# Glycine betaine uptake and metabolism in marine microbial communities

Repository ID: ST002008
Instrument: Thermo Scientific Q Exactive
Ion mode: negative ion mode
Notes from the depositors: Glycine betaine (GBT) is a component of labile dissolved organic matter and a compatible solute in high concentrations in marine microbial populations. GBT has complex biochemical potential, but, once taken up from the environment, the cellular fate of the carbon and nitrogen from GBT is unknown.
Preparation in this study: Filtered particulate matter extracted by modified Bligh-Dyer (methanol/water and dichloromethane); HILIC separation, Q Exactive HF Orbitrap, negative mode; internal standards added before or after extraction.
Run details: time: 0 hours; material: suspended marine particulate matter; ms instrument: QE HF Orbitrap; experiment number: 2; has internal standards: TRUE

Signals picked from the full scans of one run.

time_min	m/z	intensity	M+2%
12.61	181.0137	2.5e5	-
12.63	60.8697	6.3e5	-
12.63	140.9647	3.6e5	-
12.66	100.0393	1.5e5	-
12.66	124.0506	1.4e5	-
12.66	111.0189	1.4e5	-
12.67	60.9786	3.0e5	-
12.67	60.9788	2.1e5	-
12.69	129.0912	9.7e4	-
12.73	145.0511	7.4e5	-
12.73	134.0350	3.5e5	-
12.75	352.1463	4.4e5	-
12.75	61.0059	2.5e5	-
12.75	80.0106	1.7e5	-
12.75	112.9981	1.7e5	-
12.75	133.9841	1.4e5	-
12.77	60.8697	6.4e5	-
12.77	115.0026	1.0e5	-
12.78	121.0285	6.8e5	-
12.78	228.0174	2.1e5	-
12.78	256.9469	1.1e5	-
12.78	141.0007	1.1e5	-
12.80	190.9744	2.3e5	-
12.80	375.1191	2.0e5	-
12.80	375.1316	1.8e5	-
12.80	105.9348	1.6e5	-
12.81	76.9902	3.6e5	-
12.81	61.0042	2.5e5	-
12.84	61.0095	2.0e5	-
12.86	135.9442	9.4e4	-
12.88	280.9057	2.1e5	-
12.89	133.0132	5.9e5	-
12.89	93.0334	4.7e5	-
12.89	214.9335	1.2e5	-
12.91	103.0025	3.5e5	-
12.91	134.9810	1.7e5	-
12.91	228.0209	1.4e5	-
12.92	61.9981	2.2e5	-
12.92	210.0590	1.9e5	-
12.92	112.9845	1.3e5	-
12.94	133.0133	7.8e5	-
12.94	173.0826	1.7e5	-
12.94	85.0284	1.5e5	-
12.95	173.9769	1.1e5	-
12.97	172.9762	3.1e5	-
12.97	89.0232	1.2e5	-
12.98	132.9834	5.0e5	-
12.98	61.0269	3.1e5	-
12.98	228.0157	2.0e5	-
13.00	60.9732	1.9e5	-
13.02	121.0509	7.2e5	-
13.02	148.0507	7.2e5	-
13.02	130.0401	7.2e5	-
13.02	163.0617	7.0e5	-
13.02	118.0400	7.0e5	-
13.02	105.0447	6.9e5	-
13.02	157.0512	6.9e5	-
13.02	134.0350	6.7e5	-
13.02	120.0557	6.5e5	-
13.02	90.0086	6.3e5	-
13.02	159.0668	5.1e5	-
13.02	133.0510	4.9e5	-
13.02	147.0668	3.5e5	-
13.02	187.0621	3.2e5	-
13.02	133.0398	3.1e5	-
13.02	189.0777	2.9e5	-
13.02	144.0558	2.8e5	-
13.02	177.0775	2.6e5	-
13.02	210.0782	2.6e5	-
13.02	216.0889	2.2e5	-
13.02	173.0462	2.1e5	-
13.02	146.0350	1.9e5	-
13.02	200.0937	1.8e5	-
13.02	201.0778	1.8e5	-
13.02	272.9245	1.7e5	-
13.02	137.0347	1.7e5	-
13.02	133.9841	1.7e5	-
13.02	188.9539	1.4e5	-
13.03	60.9790	2.9e5	-
13.03	206.9521	1.9e5	-
13.03	249.9703	1.3e5	-
13.05	61.0168	7.4e5	-
13.05	60.8697	5.9e5	-
13.06	161.0460	1.7e5	-
13.06	140.0455	1.3e5	-
13.08	110.0349	3.5e5	-
13.08	213.0727	1.9e5	-
13.08	192.9719	9.7e4	-
13.09	141.0005	1.2e5	-
13.11	61.0028	4.0e5	-
13.11	214.0804	2.0e5	-
13.11	87.0188	1.8e5	-
13.11	80.9156	1.4e5	-
13.13	118.0401	4.2e5	-
13.13	60.9567	3.3e5	-
13.13	198.0781	2.9e5	-
13.13	108.0192	2.7e5	-
13.13	190.0729	2.5e5	-
13.13	202.0732	2.2e5	-
13.13	96.0556	2.0e5	-
